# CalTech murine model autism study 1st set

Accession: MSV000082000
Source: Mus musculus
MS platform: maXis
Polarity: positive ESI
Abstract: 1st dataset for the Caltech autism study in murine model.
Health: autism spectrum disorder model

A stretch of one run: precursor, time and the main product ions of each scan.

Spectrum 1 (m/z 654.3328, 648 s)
[654.337, 6.7] [640.307, 5.1]
[639.316, 5.9] [638.306, 31.3]
[637.306, 100.0] [583.247, 6.8]
[582.245, 19.1] [581.245, 52.7]
[525.184, 11.9] [394.084, 4.1]
[393.083, 20.2] [337.022, 43.4]
[227.042, 5.0] [184.074, 4.2]
[161.132, 4.6] [147.118, 13.5]

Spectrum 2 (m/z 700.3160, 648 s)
[661.295, 6.9] [660.290, 35.7]
[659.287, 100.0] [637.305, 7.7]
[184.074, 22.0]

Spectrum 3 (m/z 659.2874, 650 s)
[659.290, 100.0] [657.503, 26.4]
[656.503, 9.4] [640.535, 10.9]
[640.316, 14.6] [639.333, 10.9]
[639.282, 8.0] [632.903, 9.0]
[625.820, 11.3] [616.035, 11.8]
[579.191, 7.1] [564.482, 9.0]
[520.254, 10.4] [519.286, 14.1]
[517.399, 9.9] [495.267, 10.4]
[485.341, 9.0] [432.829, 7.1]
[388.782, 11.3] [385.274, 9.0]
[383.064, 11.3] [381.167, 11.8]
[368.119, 18.9] [358.327, 8.0]
[313.265, 8.0] [265.170, 15.1]
[248.162, 13.7] [242.847, 11.3]
[207.092, 10.4] [191.184, 11.8]
[176.135, 12.7] [166.089, 17.0]
[135.118, 11.3] [124.090, 10.9]
[86.061, 12.7]

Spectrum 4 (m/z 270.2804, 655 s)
[270.277, 100.0] [248.872, 8.1]
[230.139, 2.7] [227.256, 3.6]
[210.115, 3.6] [196.129, 7.7]
[196.078, 5.6] [153.838, 3.4]
[87.107, 10.4]

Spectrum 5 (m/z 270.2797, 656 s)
[270.282, 100.0] [254.254, 6.6]
[230.139, 8.9] [192.182, 12.5]
[191.134, 9.3] [189.120, 9.7]
[148.086, 10.9] [135.005, 23.0]
[111.046, 12.1]

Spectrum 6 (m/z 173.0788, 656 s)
[173.079, 100.0] [155.978, 8.1]
[154.967, 11.9] [151.937, 4.7]
[145.073, 7.9] [132.087, 6.0]
[130.069, 8.8] [128.049, 5.3]
[114.092, 5.6] [113.020, 7.4]

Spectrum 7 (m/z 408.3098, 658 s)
[406.789, 9.8] [395.766, 11.9]
[378.197, 8.2] [362.309, 47.1]
[360.237, 10.2] [335.156, 8.2]
[320.310, 9.8] [313.215, 16.0]
[294.176, 13.5] [279.091, 12.3]
[267.171, 13.1] [267.055, 11.5]
[266.172, 27.1] [257.031, 13.5]
[251.181, 34.4] [250.175, 82.0]
[236.160, 15.2] [227.937, 11.5]
[222.179, 11.5] [221.176, 100.0]
[220.173, 18.4] [206.153, 18.8]
[192.140, 11.1] [188.008, 10.2]
[185.015, 9.4] [184.072, 38.5]
[182.908, 11.9] [182.091, 9.4]
[178.117, 21.3] [174.984, 10.2]
[164.105, 20.9] [150.082, 14.8]
[135.118, 9.0] [94.025, 11.5]
[81.069, 14.3] [81.019, 42.2]

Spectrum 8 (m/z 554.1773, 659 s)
[536.990, 4.6] [528.029, 4.9]
[518.230, 4.2] [445.137, 5.4]
[374.098, 8.3] [373.099, 33.1]
[372.104, 35.0] [371.101, 100.0]
[357.072, 13.1] [356.067, 14.9]
[355.070, 79.8] [305.248, 4.2]
[300.281, 6.1] [300.066, 7.2]
[299.059, 46.8] [298.079, 9.6]
[297.085, 7.8] [286.004, 4.5]
[285.006, 14.4] [283.012, 7.0]
[282.051, 6.2] [281.051, 37.0]
[267.001, 24.9] [265.021, 4.9]
[232.132, 4.3] [227.042, 9.2]
[226.048, 8.4] [225.044, 48.0]
[224.067, 19.5] [223.063, 82.9]
[218.016, 4.0] [209.012, 4.3]
[207.032, 15.4] [191.003, 9.6]
[177.113, 4.3] [89.059, 6.7]

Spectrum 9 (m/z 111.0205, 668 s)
[109.017, 10.2] [106.014, 20.0]
[100.011, 36.1] [98.001, 12.9]
[97.010, 89.0] [88.005, 100.0]
[87.962, 7.8] [83.997, 11.4]
[78.999, 24.3]

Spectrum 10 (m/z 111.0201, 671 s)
[109.106, 7.8] [106.012, 21.3]
[101.014, 16.6] [100.015, 9.5]
[98.002, 10.1] [97.009, 55.1]
[93.002, 10.1] [91.010, 11.2]
[88.004, 100.0] [79.997, 11.2]
[79.000, 39.9]

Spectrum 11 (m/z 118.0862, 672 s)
[118.087, 100.0] [91.054, 5.0]

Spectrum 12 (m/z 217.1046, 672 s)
[217.103, 100.0] [176.127, 15.2]
[176.073, 11.5] [165.985, 8.5]
[161.927, 8.1] [148.094, 7.0]
[133.908, 9.6] [129.077, 9.6]
[120.968, 6.7]

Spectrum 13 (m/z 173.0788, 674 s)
[173.078, 100.0] [150.968, 9.7]
[139.976, 10.8] [133.930, 10.0]
[133.077, 10.0] [130.058, 20.4]
[85.937, 8.9]

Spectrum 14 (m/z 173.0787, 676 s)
[173.078, 100.0] [159.959, 8.8]
[156.073, 11.8] [155.977, 9.7]
[151.930, 6.7] [133.930, 10.1]
[130.059, 20.6]

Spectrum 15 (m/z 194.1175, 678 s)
[194.120, 100.0] [153.397, 4.6]
[135.045, 28.8]

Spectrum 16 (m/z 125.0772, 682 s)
[116.970, 100.0] [115.964, 36.5]
[107.060, 31.1]

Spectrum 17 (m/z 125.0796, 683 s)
[116.971, 47.3] [115.965, 100.0]
[78.050, 16.5]

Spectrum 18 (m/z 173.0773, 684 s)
[173.079, 100.0] [163.974, 13.0]
[158.980, 6.7]

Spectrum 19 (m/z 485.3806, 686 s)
[485.380, 100.0] [483.333, 20.6]
[483.265, 2.4] [483.138, 5.4]
[482.337, 11.5] [457.218, 3.1]
[407.241, 6.1] [374.214, 3.7]
[370.198, 7.2] [352.191, 5.0]
[344.691, 3.5] [343.148, 5.2]
[335.171, 4.3] [324.194, 3.5]
[256.075, 3.3] [241.069, 3.0]
[227.948, 4.3] [221.108, 5.9]
[214.084, 2.8] [213.042, 3.0]
[163.016, 4.6] [161.035, 2.0]
[83.086, 4.6]

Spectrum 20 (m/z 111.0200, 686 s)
[102.954, 10.9] [100.013, 21.3]
[98.990, 13.9] [98.001, 22.6]
[97.010, 100.0] [96.011, 15.6]
[94.000, 12.2] [89.000, 13.5]
[88.005, 87.0] [83.998, 13.5]
[79.001, 19.1]

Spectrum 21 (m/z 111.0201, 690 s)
[109.021, 22.6] [106.017, 13.2]
[100.004, 16.5] [98.013, 34.2]
[97.954, 10.3] [97.010, 100.0]
[88.999, 4.9] [88.005, 53.9]
[78.998, 60.9]

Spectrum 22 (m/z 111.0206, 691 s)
[109.020, 25.4] [98.009, 12.0]
[97.010, 100.0] [89.007, 14.8]
[83.997, 14.4] [78.999, 39.2]

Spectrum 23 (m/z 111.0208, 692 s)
[106.016, 7.8] [101.007, 12.1]
[100.014, 50.9] [98.008, 10.3]
[97.011, 100.0] [89.004, 12.9]
[88.005, 91.4]

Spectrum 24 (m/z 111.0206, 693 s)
[109.019, 35.8] [108.988, 17.1]
[108.853, 10.2] [106.016, 15.5]
[98.005, 18.2] [97.009, 97.3]
[88.005, 100.0] [84.994, 23.0]
[78.999, 25.7]

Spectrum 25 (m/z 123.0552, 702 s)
[123.057, 100.0] [111.010, 5.9]
[80.049, 9.7]

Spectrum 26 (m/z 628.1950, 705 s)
[593.166, 6.6] [446.115, 10.1]
[445.114, 37.7] [429.091, 9.2]
[389.104, 6.1] [373.095, 16.0]
[372.108, 24.1] [371.101, 100.0]
[371.038, 7.2] [359.032, 10.6]
[357.062, 22.1] [356.073, 18.5]
[355.067, 58.7] [342.016, 11.8]
[341.021, 14.2] [301.063, 8.3]
[300.064, 14.7] [299.061, 44.0]
[297.085, 13.1] [286.000, 5.9]
[285.010, 32.9] [283.027, 14.7]
[282.053, 6.5] [281.052, 23.0]
[268.976, 11.5] [266.996, 18.5]
[265.024, 9.3] [226.044, 13.8]
[225.042, 47.9] [224.062, 15.1]
[223.261, 6.1] [223.063, 62.5]
[209.009, 12.6] [208.033, 9.7]
[207.035, 13.3] [89.066, 7.5]

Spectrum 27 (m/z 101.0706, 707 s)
[101.070, 100.0] [100.508, 9.6]
[100.116, 8.2] [100.076, 16.0]

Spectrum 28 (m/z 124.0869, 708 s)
[124.088, 100.0] [83.063, 9.8]
[80.052, 9.1]

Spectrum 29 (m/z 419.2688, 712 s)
[419.267, 100.0] [401.246, 3.1]
[361.167, 4.1] [357.174, 3.1]
[350.195, 3.3] [349.184, 17.1]
[348.186, 69.3] [333.161, 3.1]
[309.149, 2.8] [308.146, 3.8]
[307.141, 13.9] [306.135, 16.1]
[292.120, 3.3] [291.109, 9.8]
[282.059, 4.7] [279.112, 3.1]
[278.100, 5.6] [277.096, 15.9]
[276.124, 3.3] [276.087, 6.8]
[275.082, 7.0] [265.100, 3.8]
[248.111, 3.0] [198.996, 2.8]
[185.025, 2.8] [171.040, 3.6]
[86.097, 3.2]

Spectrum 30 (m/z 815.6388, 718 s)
[815.633, 5.3] [812.607, 13.9]
[811.605, 11.6] [629.547, 7.0]
[628.536, 6.7] [627.533, 7.4]
[185.078, 9.3] [184.074, 100.0]
